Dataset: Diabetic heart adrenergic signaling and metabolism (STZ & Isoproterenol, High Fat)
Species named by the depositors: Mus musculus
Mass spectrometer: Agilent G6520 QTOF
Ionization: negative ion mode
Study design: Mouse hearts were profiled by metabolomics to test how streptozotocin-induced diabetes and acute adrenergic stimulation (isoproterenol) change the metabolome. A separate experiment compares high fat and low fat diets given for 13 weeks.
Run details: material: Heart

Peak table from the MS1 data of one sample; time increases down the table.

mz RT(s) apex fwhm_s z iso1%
435.282 764 1.2e3 31 1 29
517.284 764 1.1e3 7 - -
195.909 764 1.0e3 19 - -
505.278 764 9.6e2 4 1 49
490.276 764 8.7e2 7 - -
513.296 765 1.2e3 27 - -
209.936 765 1.0e3 79 - -
255.825 765 9.4e2 19 - -
727.361 765 8.1e2 177 - -
304.172 767 7.5e2 51 - -
637.341 767 7.4e2 7 - -
486.256 768 1.0e3 10 - -
233.042 768 8.9e2 7 - -
517.277 769 1.1e3 15 - -
431.178 769 9.1e2 22 - -
475.289 769 8.7e2 9 - -
471.264 769 6.9e2 7 - -
276.051 771 1.5e3 44 - -
502.264 771 9.8e2 31 - -
661.373 771 8.9e2 47 - -
289.073 771 8.2e2 11 - -
490.290 772 9.4e2 12 - -
299.821 772 9.2e2 101 - -
458.221 772 8.0e2 37 - -
317.094 773 1.0e3 8 - -
421.230 773 9.6e2 26 - -
177.036 773 8.9e2 29 - -
462.273 774 1.1e3 31 - -
444.239 775 1.2e3 52 - -
176.984 775 8.5e2 43 - -
527.284 775 7.9e2 39 - -
516.284 775 7.1e2 11 - -
174.060 776 1.2e3 31 - -
268.905 776 9.7e2 22 - -
312.906 776 7.8e2 36 - -
365.226 776 7.7e2 23 - -
291.100 776 7.4e2 24 - -
317.100 777 1.0e3 15 - -
435.285 777 1.0e3 9 - -
727.369 777 8.9e2 11 - -
404.235 777 8.8e2 32 - -
188.940 777 7.3e2 46 - -
196.997 778 8.4e2 21 - -
271.102 779 9.7e2 21 - -
486.250 779 9.6e2 20 - -
475.297 779 9.5e2 4 - -
446.252 779 8.7e2 10 - -
474.254 780 1.0e3 10 - -
176.898 780 9.5e2 34 - -
445.237 780 9.1e2 11 - -
464.274 780 7.3e2 12 - -
195.035 781 9.4e2 30 - -
490.281 781 8.6e2 12 - -
636.209 781 7.0e2 15 - -
285.098 781 6.9e2 7 - -
253.019 782 1.0e3 10 - -
289.907 782 6.9e2 13 - -
529.288 783 1.4e3 124 - -
155.948 783 8.7e2 41 - -
543.289 783 8.1e2 29 - -
418.239 783 7.3e2 8 - -
477.270 783 7.3e2 10 - -
471.263 783 6.9e2 6 - -
285.095 784 7.3e2 7 - -
272.886 785 1.4e3 34 - -
174.059 785 1.2e3 9 - -
195.039 785 1.0e3 10 - -
341.034 785 1.0e3 29 - -
499.280 785 7.9e2 20 - -
360.143 786 7.9e2 17 - -
709.356 786 6.9e2 31 - -
415.182 786 6.8e2 7 - -
263.012 787 7.8e2 6 - -
462.278 788 1.0e3 12 - -
519.277 788 8.6e2 7 - -
346.098 788 7.6e2 11 - -
347.211 789 1.1e3 64 - -
221.844 789 7.9e2 14 - -
168.838 790 1.3e3 77 - -
513.295 790 1.3e3 23 - -
505.275 790 1.2e3 33 - -
473.277 791 1.4e3 31 - -
462.271 791 9.4e2 12 - -
459.311 791 8.4e2 10 - -
661.374 791 7.8e2 27 - -
278.153 791 7.4e2 32 - -
405.162 793 1.5e3 32 - -
233.047 793 9.3e2 25 - -
196.993 793 8.9e2 19 - -
170.834 794 1.4e3 82 - -
174.061 794 1.1e3 37 - -
259.982 794 7.7e2 34 - -
435.284 795 1.4e3 26 - -
275.108 795 8.2e2 23 - -
329.093 796 1.1e3 36 - -
326.030 796 9.2e2 10 - -
463.278 797 1.6e3 55 - -
434.293 797 1.4e3 19 - -
442.137 797 1.2e3 45 - -
486.250 797 1.0e3 9 - -
